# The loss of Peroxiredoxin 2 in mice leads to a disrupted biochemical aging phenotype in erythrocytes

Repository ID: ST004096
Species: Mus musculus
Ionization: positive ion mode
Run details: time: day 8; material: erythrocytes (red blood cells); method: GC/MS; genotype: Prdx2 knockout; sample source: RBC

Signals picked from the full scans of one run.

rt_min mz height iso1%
17.90 204.2 7.2e4 -
17.90 117.1 7.0e4 -
17.90 105.1 6.8e4 -
17.90 78.0 6.0e4 -
17.91 279.1 9.7e4 -
17.91 145.2 7.4e4 -
17.91 322.9 6.1e4 -
17.91 254.1 6.6e4 -
17.92 339.2 9.6e4 -
17.92 266.1 9.4e4 -
17.92 280.2 1.6e5 -
17.93 328.1 1.1e5 -
17.93 295.2 9.1e4 -
17.94 356.2 7.4e4 -
17.94 284.2 8.4e4 -
17.94 176.1 7.2e4 -
17.94 255.3 6.3e4 -
17.94 329.0 7.7e4 -
17.94 203.2 6.0e4 -
17.95 96.9 8.9e4 -
17.95 223.1 6.6e4 -
17.96 269.1 1.0e5 -
17.96 189.2 6.7e4 -
17.97 280.0 1.8e5 -
17.97 203.5 6.1e4 -
17.97 161.1 6.2e4 -
17.98 503.1 6.0e4 -
17.99 342.9 1.3e5 -
17.99 339.7 9.5e4 -
17.99 431.4 6.2e4 -
17.99 489.0 5.9e4 -
17.99 131.0 9.3e4 -
18.00 249.1 1.1e5 -
18.00 87.2 6.8e4 -
18.00 119.4 6.1e4 -
18.01 279.4 9.6e4 -
18.01 283.9 7.8e4 -
18.01 136.0 6.2e4 -
18.02 194.2 1.0e5 -
18.02 132.2 7.5e4 -
